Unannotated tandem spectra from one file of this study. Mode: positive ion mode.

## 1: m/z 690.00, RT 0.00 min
MZ = [419.117,447.095,478.127,544.054,562.072,645.127,646.071,672.118,673.108];
height = [6,6,7,10,63,52,6,9,100];

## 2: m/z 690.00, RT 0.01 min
MZ = [447.149,465.175,478.047,544.038,562.083,645.110,646.073,672.143,673.138];
height = [7,4,6,10,68,46,6,10,100];

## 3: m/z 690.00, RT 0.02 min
MZ = [447.093,478.017,544.056,562.065,645.130,672.089,673.134];
height = [5,7,8,48,43,6,100];

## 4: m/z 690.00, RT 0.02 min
MZ = [419.126,447.170,478.025,544.090,562.115,645.127,646.178,672.099,673.155];
height = [5,6,6,12,70,47,4,9,100];

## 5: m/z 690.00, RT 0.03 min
MZ = [419.070,447.071,478.043,544.036,562.071,645.105,672.104,673.093];
height = [4,6,7,9,58,46,7,100];

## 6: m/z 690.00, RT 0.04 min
MZ = [447.094,477.982,544.049,562.067,645.108,672.080,673.112];
height = [5,7,10,62,45,7,100];

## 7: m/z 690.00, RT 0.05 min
MZ = [447.194,478.074,544.086,562.106,645.148,672.169,673.150];
height = [5,7,10,58,50,7,100];

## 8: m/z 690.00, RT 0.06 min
MZ = [419.094,447.077,478.021,544.059,562.069,645.111,646.094,672.111,673.107];
height = [5,6,6,8,57,49,5,9,100];

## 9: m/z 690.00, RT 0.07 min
MZ = [419.163,447.112,478.042,544.048,562.083,645.151,672.123,673.131];
height = [5,6,7,11,64,48,9,100];

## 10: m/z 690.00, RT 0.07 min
MZ = [447.085,478.022,544.074,562.094,645.144,646.181,672.104,673.102];
height = [6,7,10,68,53,4,9,100];

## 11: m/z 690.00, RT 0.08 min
MZ = [419.091,447.146,478.118,544.059,562.069,645.136,672.185,673.120];
height = [4,6,8,9,53,47,10,100];

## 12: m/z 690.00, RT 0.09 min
MZ = [419.095,447.060,478.031,544.062,562.071,645.122,646.193,672.120,673.074,673.685];
height = [4,6,8,11,67,49,6,9,100,5];

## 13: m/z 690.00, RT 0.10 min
MZ = [419.175,447.173,478.015,544.081,562.089,645.128,646.040,672.118,673.096,673.759];
height = [5,6,8,9,70,52,5,8,100,9];

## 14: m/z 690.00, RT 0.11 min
MZ = [419.142,447.050,477.992,544.050,562.042,645.107,672.101,673.098];
height = [5,7,7,9,58,41,9,100];

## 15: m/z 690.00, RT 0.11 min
MZ = [419.086,447.082,478.000,544.069,562.049,645.098,672.122,673.088];
height = [5,6,7,11,59,45,8,100];

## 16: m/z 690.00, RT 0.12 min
MZ = [419.092,447.199,477.983,544.051,562.042,645.096,672.116,673.075,673.712];
height = [5,6,9,12,67,44,10,100,6];

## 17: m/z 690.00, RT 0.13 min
MZ = [419.177,447.085,478.027,500.148,544.041,562.067,645.099,646.117,672.121,673.081,673.724];
height = [4,6,8,4,11,71,50,5,10,100,7];

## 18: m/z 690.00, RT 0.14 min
MZ = [419.089,447.085,478.020,544.056,562.048,645.099,672.115,673.102];
height = [5,5,6,11,60,43,7,100];

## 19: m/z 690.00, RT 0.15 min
MZ = [419.223,447.083,478.036,544.141,562.076,645.124,672.128,673.125];
height = [4,6,5,10,66,39,7,100];

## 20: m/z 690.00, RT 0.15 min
MZ = [419.190,447.108,478.053,544.055,562.095,645.137,672.132,673.118];
height = [4,4,8,10,65,46,10,100];

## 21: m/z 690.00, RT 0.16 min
MZ = [419.114,447.111,478.046,544.080,562.074,645.111,646.084,672.082,673.116];
height = [5,5,7,10,67,46,5,8,100];

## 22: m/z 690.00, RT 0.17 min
MZ = [419.138,447.103,477.995,544.066,562.085,645.116,646.005,672.111,673.100];
height = [7,6,7,11,63,49,4,7,100];

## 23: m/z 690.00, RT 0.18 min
MZ = [419.182,447.084,478.079,544.161,562.050,645.127,672.204,673.147];
height = [4,4,7,10,58,41,8,100];

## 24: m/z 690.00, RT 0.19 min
MZ = [419.093,447.063,478.090,544.039,562.052,645.108,672.089,673.068,673.718];
height = [4,6,8,11,67,51,8,100,5];

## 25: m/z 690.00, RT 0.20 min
MZ = [419.166,447.081,478.050,544.100,562.069,645.110,672.097,673.070,673.741];
height = [4,4,7,14,65,48,7,100,7];

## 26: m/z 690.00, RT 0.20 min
MZ = [419.136,447.085,478.048,544.045,562.066,645.133,672.123,673.102];
height = [6,7,9,10,60,45,8,100];

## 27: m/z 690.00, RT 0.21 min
MZ = [419.128,447.070,478.002,544.041,562.057,645.101,672.128,673.056,673.668];
height = [4,5,9,9,59,49,8,100,5];

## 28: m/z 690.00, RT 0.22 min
MZ = [419.167,478.005,544.090,562.056,645.095,672.088,673.095];
height = [4,6,9,56,43,7,100];

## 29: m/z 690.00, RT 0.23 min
MZ = [419.134,447.072,478.034,544.012,562.028,645.100,672.090,673.071];
height = [5,5,7,10,59,42,8,100];

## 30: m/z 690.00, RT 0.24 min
MZ = [419.070,447.037,478.108,544.085,562.068,645.119,672.146,673.101];
height = [4,4,7,7,58,44,6,100];

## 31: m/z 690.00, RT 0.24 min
MZ = [419.148,447.099,478.055,544.072,562.094,645.140,672.118,673.127];
height = [6,5,8,11,59,43,7,100];

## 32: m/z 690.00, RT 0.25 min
MZ = [419.102,447.085,478.094,544.058,562.057,645.105,672.101,673.130];
height = [4,6,6,11,56,40,7,100];

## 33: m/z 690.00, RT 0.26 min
MZ = [419.121,447.093,478.071,544.085,562.094,645.141,646.222,672.123,673.150];
height = [6,5,7,8,62,50,4,8,100];

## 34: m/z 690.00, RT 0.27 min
MZ = [419.133,447.152,478.065,544.084,562.109,645.141,672.133,673.150];
height = [5,5,7,11,66,48,7,100];

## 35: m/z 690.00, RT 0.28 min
MZ = [419.125,447.063,478.009,544.056,562.056,645.101,646.116,672.112,673.065,673.713];
height = [6,4,6,10,61,41,5,8,100,5];

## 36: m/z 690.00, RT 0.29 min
MZ = [419.170,447.070,478.059,544.029,562.099,645.143,672.144,673.141];
height = [5,5,6,8,60,47,8,100];

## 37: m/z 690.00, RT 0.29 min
MZ = [447.102,478.033,544.071,562.057,645.086,672.094,673.100];
height = [6,7,10,60,43,8,100];

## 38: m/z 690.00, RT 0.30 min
MZ = [419.099,447.112,478.020,544.002,562.071,645.100,672.088,673.108];
height = [6,6,6,10,59,43,9,100];

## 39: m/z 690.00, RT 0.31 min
MZ = [419.168,447.125,478.004,544.060,562.099,645.111,672.102,673.099];
height = [5,5,6,10,61,46,7,100];

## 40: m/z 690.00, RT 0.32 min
MZ = [419.182,447.117,478.038,500.174,544.118,562.074,645.120,672.223,673.099,673.712];
height = [5,7,6,4,10,59,44,7,100,8];

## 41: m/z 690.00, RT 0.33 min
MZ = [419.126,447.091,478.011,544.068,562.070,645.118,646.163,672.211,673.133];
height = [4,6,6,10,62,46,5,10,100];

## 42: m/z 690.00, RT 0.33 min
MZ = [419.138,447.121,478.015,543.997,562.078,645.129,672.132,673.108,673.917];
height = [4,6,5,10,65,46,6,100,7];

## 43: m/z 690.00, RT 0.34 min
MZ = [419.111,478.058,544.158,562.085,645.118,672.207,673.147];
height = [5,8,10,59,48,9,100];

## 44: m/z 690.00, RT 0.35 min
MZ = [447.039,478.031,543.997,562.064,645.102,672.159,673.080];
height = [5,8,11,58,45,5,100];

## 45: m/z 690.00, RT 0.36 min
MZ = [419.120,447.114,477.980,544.104,562.077,645.107,646.078,672.122,673.073,673.764];
height = [6,5,7,9,67,49,5,8,100,6];

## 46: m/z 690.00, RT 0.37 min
MZ = [419.135,447.168,478.035,544.048,562.106,645.127,646.123,672.102,673.115,673.768];
height = [5,7,9,9,64,48,5,11,100,5];

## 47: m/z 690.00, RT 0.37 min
MZ = [419.099,447.074,478.049,544.041,562.070,645.122,672.116,673.086,673.736];
height = [5,7,7,10,61,45,8,100,7];

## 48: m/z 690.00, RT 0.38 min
MZ = [419.135,447.053,478.011,544.038,562.075,645.108,672.113,673.109];
height = [4,6,9,8,61,47,8,100];

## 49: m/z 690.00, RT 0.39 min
MZ = [419.089,447.070,478.010,544.054,562.046,645.098,672.094,673.080,673.701];
height = [5,7,7,10,57,47,6,100,7];

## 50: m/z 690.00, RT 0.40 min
MZ = [419.113,447.038,478.007,544.047,562.037,645.113,672.109,673.112];
height = [4,6,6,11,59,43,6,100];

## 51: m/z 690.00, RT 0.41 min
MZ = [419.100,447.088,478.046,544.058,562.078,645.125,672.144,673.118];
height = [5,6,6,10,64,47,7,100];

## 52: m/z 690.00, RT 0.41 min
MZ = [419.099,447.050,478.016,544.026,562.066,645.107,672.078,673.094];
height = [5,5,6,11,59,44,6,100];

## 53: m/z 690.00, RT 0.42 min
MZ = [419.137,447.087,478.044,544.095,562.099,645.144,672.137,673.151];
height = [5,6,8,10,66,45,8,100];

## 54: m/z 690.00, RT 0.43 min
MZ = [419.174,447.053,478.006,544.041,562.048,645.088,672.086,673.073];
height = [5,5,7,10,62,47,7,100];

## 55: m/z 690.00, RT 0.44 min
MZ = [447.081,478.016,544.054,562.077,645.115,672.114,673.105];
height = [7,8,12,63,51,9,100];

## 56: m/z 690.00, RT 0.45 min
MZ = [419.089,447.072,478.046,544.038,562.036,645.093,672.128,673.104];
height = [6,7,8,12,62,46,6,100];

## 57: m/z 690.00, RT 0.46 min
MZ = [419.110,447.100,478.065,544.100,562.093,645.138,672.148,673.143];
height = [5,5,7,10,57,44,6,100];

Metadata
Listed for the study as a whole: Serratia, Stenotrophomonas, Pantoea, Xenorhabdus
MS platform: LTQ Velos
Material: bacterial culture extract
Project: Desferrioxamine from 9 bacteria in insects that feed from cycads
Keywords: Desferrioxamines, Cycad, insect
Accession: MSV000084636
